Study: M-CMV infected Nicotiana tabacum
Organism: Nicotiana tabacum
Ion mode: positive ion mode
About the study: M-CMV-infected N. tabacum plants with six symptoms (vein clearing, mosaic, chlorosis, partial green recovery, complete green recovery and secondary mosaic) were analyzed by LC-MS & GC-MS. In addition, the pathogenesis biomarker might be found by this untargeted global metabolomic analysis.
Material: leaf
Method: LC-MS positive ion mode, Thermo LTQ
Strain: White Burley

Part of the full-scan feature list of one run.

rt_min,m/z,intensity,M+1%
5.97,896.0,2.1e4,-
5.97,893.5,1.9e4,-
5.97,966.0,1.4e4,83
5.97,765.7,1.9e4,-
5.98,800.8,4.1e4,-
5.98,865.5,3.3e4,71
5.98,888.1,1.7e4,-
5.99,956.3,5.0e4,57
5.99,914.5,1.6e4,-
5.99,580.5,1.3e4,-
6.00,956.5,4.4e4,64
6.00,865.2,4.2e4,57
6.00,775.1,3.9e4,-
6.00,407.8,2.8e4,-
6.00,592.3,2.0e4,41
6.00,413.5,6.0e4,27
6.00,934.4,5.8e4,49
6.00,407.5,2.0e4,-
6.00,866.6,1.6e4,-
6.00,580.0,1.3e4,-
6.00,287.3,1.3e4,-
6.01,388.3,6.2e4,-
6.01,387.7,2.3e4,-
6.01,287.0,1.6e4,-
6.01,585.6,1.2e4,-
6.02,713.8,5.1e4,-
6.02,371.4,1.5e4,-
6.03,805.0,3.2e4,-
6.03,359.3,1.7e4,-
6.03,360.3,1.2e4,-
6.03,883.4,1.1e4,-
6.03,769.8,4.7e4,-
6.03,909.0,1.9e4,-
6.04,480.1,1.3e4,-
6.04,842.9,1.2e4,61
6.04,289.3,1.2e4,-
6.05,658.4,3.5e4,48
6.05,789.9,2.2e4,-
6.05,903.1,2.1e4,-
6.05,976.8,1.3e4,-
6.05,445.4,1.2e4,-
6.05,832.7,1.1e4,-
6.06,608.8,2.4e4,-
6.06,879.3,2.3e4,-
6.06,197.2,2.1e4,-
6.06,951.6,1.5e4,-
6.06,303.5,1.5e4,-
6.06,316.3,1.2e4,-
6.06,607.7,3.6e4,-
6.06,917.5,3.5e4,-
6.06,390.6,1.9e4,-
6.06,859.7,1.9e4,-
6.06,983.0,1.3e4,-
6.07,913.3,1.6e4,-
6.07,223.1,1.5e4,-
6.07,444.3,1.3e4,-
6.07,195.1,1.2e4,-
6.08,668.3,3.7e4,58
6.08,822.7,3.6e4,-
6.08,812.7,3.5e4,-
6.08,915.7,3.1e4,-
6.08,834.6,3.0e4,71
6.08,640.6,2.6e4,64
6.08,747.6,2.4e4,-
6.08,615.5,2.4e4,36
6.08,820.7,2.4e4,79
6.08,462.3,2.2e4,50
6.08,899.8,1.8e4,-
6.08,932.8,1.8e4,-
6.08,975.7,1.6e4,-
6.08,921.8,1.2e4,-
6.09,923.9,3.9e4,72
6.09,742.5,3.2e4,-
6.09,929.8,2.3e4,-
6.09,846.6,2.2e4,-
6.09,918.7,2.1e4,-
6.09,984.1,2.1e4,-
6.09,898.6,1.6e4,-
6.09,779.4,1.2e4,-
6.09,908.7,4.2e4,76
6.09,874.8,3.6e4,-
6.09,905.1,3.6e4,-
6.09,935.8,3.3e4,73
6.09,851.9,3.1e4,-
6.09,876.7,2.7e4,-
6.09,980.2,2.6e4,-
6.09,925.8,2.6e4,-
6.09,883.0,2.3e4,-
6.09,609.8,2.2e4,-
6.09,703.6,1.6e4,52
6.09,815.7,1.6e4,-
6.09,862.1,1.6e4,-
6.09,783.8,1.5e4,59
6.09,673.7,1.4e4,-
6.09,369.5,1.3e4,-
6.09,968.9,1.3e4,-
6.09,951.9,1.2e4,94
6.09,606.3,1.2e4,-
6.09,829.9,1.1e4,-
6.10,889.7,3.4e4,-
6.10,716.5,3.2e4,51
6.10,785.8,1.8e4,-
6.10,935.0,1.8e4,-
6.10,786.7,1.6e4,-
6.10,690.5,1.4e4,-
6.10,685.8,1.3e4,-
6.10,619.2,1.2e4,-
6.10,817.6,1.2e4,-
6.10,239.2,1.2e4,-
6.10,831.4,1.2e4,-
6.10,832.4,1.2e4,-
6.10,945.6,1.1e4,-
6.11,828.5,2.7e4,55
6.11,688.5,2.3e4,-
6.11,695.0,2.1e4,-
6.11,426.3,1.8e4,-
6.11,691.4,1.4e4,-
6.11,722.9,1.1e4,-
6.12,826.8,4.4e4,39
6.12,454.2,2.9e4,-
6.12,690.0,2.1e4,-
6.12,825.8,1.6e4,-
6.12,557.6,1.1e4,-
6.12,409.4,4.6e4,-
6.12,689.4,3.3e4,-
6.12,981.2,2.8e4,-
6.12,826.5,2.8e4,-
6.12,800.6,2.6e4,-
6.12,556.8,2.1e4,35
6.12,929.2,1.4e4,-
6.13,854.8,1.9e4,-
6.13,948.6,1.3e4,-
6.14,912.7,2.2e4,-
6.15,586.4,4.8e4,-
6.15,614.3,4.2e4,-
6.15,873.9,3.2e4,-
6.15,882.2,2.8e4,-
6.15,963.5,2.5e4,-
6.15,919.6,2.4e4,43
6.15,667.7,2.1e4,-
6.15,847.8,2.0e4,-
6.15,930.4,2.0e4,-
6.15,949.6,1.8e4,77
6.15,893.4,1.6e4,-
6.15,965.2,2.4e4,-
6.15,860.8,1.9e4,-
6.15,592.8,1.7e4,-
6.15,837.7,1.5e4,-
6.15,763.9,1.2e4,-
6.16,766.3,5.6e4,-
6.16,982.2,4.7e4,67
6.16,852.6,3.5e4,-
6.16,796.0,3.5e4,-
6.16,910.7,1.8e4,-
6.16,894.6,1.5e4,-
6.17,987.8,6.5e4,60
6.17,960.0,3.9e4,-
6.17,913.9,2.7e4,-
6.17,585.8,2.3e4,-
6.17,587.4,2.1e4,-
6.17,814.7,1.8e4,-
6.17,780.1,1.8e4,-
6.17,921.9,1.8e4,-
6.17,855.9,1.5e4,-
6.18,900.8,2.9e4,-
6.18,812.7,2.9e4,-
6.18,698.4,2.7e4,-
6.18,824.7,2.4e4,-
6.18,627.9,2.4e4,-
6.18,918.5,2.3e4,-
6.18,866.6,1.6e4,-
6.18,379.3,1.5e4,39
6.18,718.6,1.4e4,-
6.18,720.9,1.3e4,-
6.18,173.1,1.3e4,-
6.18,722.0,1.2e4,-
6.18,980.1,3.8e4,-
6.18,905.4,3.4e4,-
6.18,872.8,3.1e4,-
6.18,206.1,2.7e4,-
6.18,296.0,2.7e4,-
6.18,962.5,2.7e4,-
6.18,941.6,1.5e4,-
6.18,756.4,1.4e4,-
6.18,964.3,1.1e4,-
6.19,854.3,4.3e4,-
6.19,634.0,4.0e4,-
6.19,819.8,1.7e4,-
6.19,844.7,1.5e4,-
6.19,816.6,1.5e4,-
6.19,690.6,1.2e4,-
6.20,798.4,6.9e4,-
6.20,889.9,3.4e4,-
6.20,875.7,3.2e4,-
6.20,765.6,3.0e4,-
6.20,914.8,2.5e4,-
6.20,997.9,2.0e4,76
6.20,763.6,1.7e4,-
6.20,800.4,1.2e4,-
6.21,901.9,6.2e4,-
